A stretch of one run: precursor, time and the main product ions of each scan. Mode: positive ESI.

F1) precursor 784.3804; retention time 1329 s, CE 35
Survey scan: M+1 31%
323.257:39 345.299:47 355.363:75 356.311:34 363.084:28 422.304:108 442.287:27 443.518:31 452.264:148 453.250:58 523.486:120 524.301:86 533.289:66 534.403:52 551.292:464 552.371:336 557.432:53 570.369:65 571.398:98 588.321:999 589.392:348 611.551:27 620.425:244 621.414:225 638.362:406 639.386:234 655.974:46 667.698:64 668.520:36 685.355:825 686.511:677 749.409:61 750.379:57 766.483:339 767.512:580 768.493:73

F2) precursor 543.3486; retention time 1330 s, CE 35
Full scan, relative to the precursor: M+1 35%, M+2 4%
185.127:36 209.209:35 226.117:170 227.069:22 244.202:585 284.015:32 295.217:62 296.298:30 300.158:28 312.388:47 313.245:104 331.248:962 341.262:33 385.266:29 397.184:39 428.717:32 429.849:39 430.485:40 444.508:63 454.249:46 507.451:45 508.329:70 513.489:75 525.349:999 526.379:86 530.772:25 534.057:78

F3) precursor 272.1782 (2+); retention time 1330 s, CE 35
159.084:101 185.070:188 213.013:501 255.166:27 263.116:181 331.278:999 359.199:37 444.393:92

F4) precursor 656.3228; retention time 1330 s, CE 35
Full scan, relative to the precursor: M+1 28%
226.048:88 244.118:48 323.229:21 345.282:34 355.247:89 356.283:56 394.076:26 414.368:79 422.145:87 423.149:94 442.127:65 443.296:117 452.146:52 460.287:645 461.411:450 471.258:26 523.516:118 524.481:22 540.432:24 551.393:705 552.367:531 557.372:999 558.314:750 569.377:27 612.686:21 621.269:27 630.291:24 638.364:231 639.396:262 640.368:154

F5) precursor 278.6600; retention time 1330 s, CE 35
115.972:80 135.970:24 142.964:190 150.056:32 166.066:290 171.003:999 197.046:28 215.132:107 222.801:47 233.187:29 243.272:26 244.057:42 260.081:65 261.162:153 262.123:88 269.707:110

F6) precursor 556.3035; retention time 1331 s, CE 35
226.126:54 352.383:25 358.173:915 369.297:105 386.407:26 424.293:109 442.313:253 467.506:22 537.174:21 538.324:57 539.439:999

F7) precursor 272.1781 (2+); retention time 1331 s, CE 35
159.066:87 185.132:190 213.127:449 263.188:163 331.229:999 359.378:36 444.334:106

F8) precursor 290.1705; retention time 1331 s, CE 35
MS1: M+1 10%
157.129:41 172.012:22 174.967:33 231.112:35 245.115:28 273.074:999 281.959:148

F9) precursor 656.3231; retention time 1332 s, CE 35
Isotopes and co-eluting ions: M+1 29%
226.036:58 244.250:51 323.157:38 324.266:21 345.328:28 355.275:77 356.292:31 394.261:26 414.254:58 422.400:185 423.361:49 442.251:50 443.254:62 452.287:68 453.250:33 460.228:762 461.233:294 523.334:63 524.396:33 533.298:32 539.288:20 551.351:693 552.399:395 557.336:999 558.312:550 621.388:36 638.383:236 639.387:213 640.348:84

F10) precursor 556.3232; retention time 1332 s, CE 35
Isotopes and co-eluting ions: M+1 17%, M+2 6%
226.090:32 254.319:25 341.070:22 358.273:859 369.278:126 386.392:25 424.426:98 441.720:22 442.362:216 467.460:30 537.335:27 539.343:999 540.295:36

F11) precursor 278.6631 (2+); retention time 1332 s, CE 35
143.076:60 165.960:70 171.000:428 193.673:285 215.090:34 261.220:34 262.230:30 269.449:58 270.221:33 386.360:999 424.137:30

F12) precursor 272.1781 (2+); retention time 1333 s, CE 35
158.957:70 185.105:192 213.031:468 263.169:195 331.224:999 359.345:30 444.406:100

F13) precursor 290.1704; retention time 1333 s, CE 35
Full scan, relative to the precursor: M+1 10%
156.020:20 158.205:30 185.153:31 213.151:43 230.162:66 231.237:35 272.076:109 273.199:999 274.887:24 276.312:21 277.183:29 282.053:138 284.975:42

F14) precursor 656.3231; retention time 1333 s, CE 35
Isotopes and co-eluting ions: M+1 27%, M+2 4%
226.041:59 244.181:27 323.227:36 355.197:87 394.396:36 422.293:167 423.415:45 442.284:57 443.332:49 452.272:35 460.254:734 461.247:171 523.406:41 524.445:24 534.404:27 551.342:701 552.354:299 557.379:999 558.391:332 638.307:256 639.386:180 640.412:35

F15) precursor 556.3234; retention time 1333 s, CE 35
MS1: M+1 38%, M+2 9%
226.077:31 254.306:23 272.159:23 341.346:21 358.207:823 369.227:124 386.246:24 424.415:107 442.370:232 467.496:38 537.289:30 538.629:84 539.407:999 540.455:27

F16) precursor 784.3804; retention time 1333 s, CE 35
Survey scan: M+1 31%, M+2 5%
323.261:56 345.181:22 355.277:47 363.151:21 394.357:32 422.269:87 423.306:28 442.368:57 452.287:159 453.316:47 523.413:75 524.438:44 533.375:46 534.356:23 539.504:42 551.343:501 552.346:152 553.458:28 570.297:107 571.341:66 588.359:926 589.460:273 610.423:43 620.360:228 621.357:123 638.360:459 639.482:196 667.446:31 668.459:39 685.401:999 686.404:454 749.447:69 750.316:26 766.406:367 767.497:384 768.570:115

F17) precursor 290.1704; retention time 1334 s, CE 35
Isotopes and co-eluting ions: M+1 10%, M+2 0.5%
230.052:22 273.074:999 281.944:32

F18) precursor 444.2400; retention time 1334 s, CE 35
169.054:44 197.120:66 203.150:67 218.206:124 226.268:31 227.175:44 230.090:103 242.024:52 244.133:308 268.152:129 297.214:45 298.244:52 316.279:25 325.225:132 327.219:28 328.173:25 331.397:22 345.280:321 382.240:120 408.292:34 426.250:999 427.143:108 434.703:60

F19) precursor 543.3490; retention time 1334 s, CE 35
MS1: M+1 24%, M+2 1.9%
184.950:23 209.185:26 213.130:24 226.110:189 227.182:49 244.149:692 245.210:65 295.269:55 296.212:26 301.243:22 313.288:115 314.273:24 331.227:999 332.320:171 397.319:60 430.126:44 444.446:44 507.412:32 508.489:37 509.369:23 513.472:64 525.392:894 526.374:289 534.598:29

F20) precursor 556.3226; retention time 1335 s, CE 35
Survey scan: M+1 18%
226.005:23 254.222:20 358.187:613 369.294:112 386.303:27 424.296:102 442.358:254 467.552:25 539.310:999

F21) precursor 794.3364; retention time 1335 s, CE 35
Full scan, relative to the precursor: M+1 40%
272.124:411 288.009:54 290.268:999 351.013:52 382.027:55 461.417:59 504.371:229 505.311:131 527.039:58 534.336:58 542.220:85 553.496:51 557.228:82 565.448:258 581.274:67 591.268:202 625.356:82 628.115:54 629.565:171 645.884:52 648.295:77 660.766:114 661.550:64 679.625:133 696.174:81 702.587:153 715.254:56 731.381:67 757.514:114 759.578:62 763.285:116 775.354:601 776.509:814 777.589:191 781.098:72 784.856:86

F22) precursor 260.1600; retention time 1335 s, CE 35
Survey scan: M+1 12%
147.040:33 242.155:999 243.099:882 250.787:68

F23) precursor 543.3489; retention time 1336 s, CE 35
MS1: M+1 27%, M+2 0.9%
209.222:34 226.126:180 227.119:36 244.169:671 245.218:108 295.225:58 296.346:21 299.964:21 301.198:24 313.274:104 314.258:24 331.226:999 332.224:212 397.328:52 444.346:29 507.263:33 508.387:62 513.488:99 514.469:26 525.445:869 526.404:345

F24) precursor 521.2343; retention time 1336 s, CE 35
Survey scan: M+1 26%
227.134:34 244.114:999 502.245:80 503.275:73 504.310:38

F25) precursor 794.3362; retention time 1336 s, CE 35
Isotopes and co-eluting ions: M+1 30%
272.213:436 283.896:51 290.205:999 377.078:37 471.215:41 477.234:91 489.239:41 503.364:62 505.365:162 507.406:45 557.544:108 558.482:103 562.976:63 564.382:90 565.759:83 568.367:40 577.285:45 591.470:38 607.391:92 610.540:76 620.833:52 646.472:52 650.776:71 658.301:40 678.599:52 702.407:50 703.803:71 718.697:56 719.344:58 730.688:40 757.512:61 758.324:188 775.497:370 776.518:512 777.352:91 784.805:100

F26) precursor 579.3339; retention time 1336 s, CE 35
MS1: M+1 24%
272.135:573 290.185:999 329.279:33 331.185:23 332.246:64 349.213:81 350.304:430 367.194:75 431.319:23 445.345:24 480.945:23 509.357:55 542.283:23 543.517:39 560.509:77 561.409:298 562.523:138 570.007:41

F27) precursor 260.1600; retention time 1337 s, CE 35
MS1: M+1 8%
147.003:26 242.168:999 243.087:871 250.773:62

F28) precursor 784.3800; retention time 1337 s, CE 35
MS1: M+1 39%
323.088:57 355.349:54 394.206:21 422.333:71 442.194:46 452.303:113 521.419:27 523.340:75 533.417:111 539.452:29 551.393:450 553.333:53 570.301:48 571.238:23 588.409:549 610.517:28 620.327:239 638.390:368 667.589:24 685.391:999 748.242:28 749.348:40 765.675:32 766.499:304 767.461:122

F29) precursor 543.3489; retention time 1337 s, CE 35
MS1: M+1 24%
185.014:24 226.186:208 227.163:34 244.167:664 245.255:105 295.169:70 313.213:99 314.261:38 331.242:999 332.325:232 397.297:50 398.093:22 426.365:34 444.308:70 507.468:33 508.357:36 509.352:30 513.355:78 514.404:20 525.461:833 526.407:288

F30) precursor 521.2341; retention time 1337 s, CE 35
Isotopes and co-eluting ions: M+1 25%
227.092:32 244.097:999 375.105:20 502.454:21 503.324:43 504.282:43

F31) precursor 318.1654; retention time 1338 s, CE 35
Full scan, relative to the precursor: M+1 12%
147.964:115 187.038:24 199.047:29 205.031:999 211.159:25 229.155:474 247.192:53 254.043:49 272.065:37 273.177:29 282.002:79 283.102:23 300.027:268 308.912:48

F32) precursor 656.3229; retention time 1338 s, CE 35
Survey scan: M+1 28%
226.169:34 323.114:29 355.248:55 394.280:24 422.225:156 442.371:26 443.275:52 452.307:31 460.344:520 523.342:22 533.646:23 551.343:643 557.301:999 620.219:27 638.424:232 639.292:37

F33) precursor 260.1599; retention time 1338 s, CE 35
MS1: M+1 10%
147.075:25 242.143:999 243.063:898

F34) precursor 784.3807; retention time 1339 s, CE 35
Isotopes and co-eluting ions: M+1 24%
323.193:39 355.188:49 422.325:56 442.174:41 452.300:121 523.361:90 533.303:55 539.312:25 551.334:473 570.445:58 571.458:31 588.399:656 610.383:25 620.430:209 638.393:334 667.367:33 685.373:999 748.316:46 749.469:31 766.380:328 767.525:133

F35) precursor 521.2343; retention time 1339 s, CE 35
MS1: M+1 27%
227.182:35 244.117:999 502.217:29 503.260:35 504.261:63

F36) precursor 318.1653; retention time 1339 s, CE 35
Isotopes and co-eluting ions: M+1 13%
148.069:86 171.058:34 187.119:27 205.005:999 229.112:481 247.186:47 254.119:39 273.179:53 281.997:66 283.094:37 300.011:337 308.927:54

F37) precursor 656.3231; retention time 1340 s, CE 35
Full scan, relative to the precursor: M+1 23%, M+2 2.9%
226.099:67 355.140:89 394.315:20 422.305:129 442.250:48 443.305:33 452.377:47 460.228:555 523.364:52 533.383:21 539.371:25 551.340:620 557.416:999 620.524:28 638.394:285 639.394:43

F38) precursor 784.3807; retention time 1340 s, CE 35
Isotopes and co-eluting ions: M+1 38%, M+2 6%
323.233:32 355.246:55 394.338:40 422.344:82 442.267:49 452.378:125 523.379:64 533.285:60 539.402:27 551.413:479 570.316:104 571.390:35 588.405:706 610.450:27 620.341:225 638.396:373 667.514:29 685.490:999 748.393:24 749.497:33 766.405:355 767.505:140

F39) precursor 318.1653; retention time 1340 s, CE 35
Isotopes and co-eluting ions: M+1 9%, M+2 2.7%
147.957:116 170.959:27 187.021:25 199.013:32 205.010:999 211.077:22 229.050:525 247.117:66 254.085:58 272.059:27 273.192:42 281.912:99 283.165:41 300.124:340 309.071:45

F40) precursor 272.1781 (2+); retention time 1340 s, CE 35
185.052:165 213.032:473 214.103:48 263.321:166 331.251:999 332.292:153 444.388:104

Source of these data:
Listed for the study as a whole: food metagenome, blank sample
Mass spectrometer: LTQ-FT (Thermo Fisher Scientific)
This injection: food: Natto; organism: food metagenome
Title: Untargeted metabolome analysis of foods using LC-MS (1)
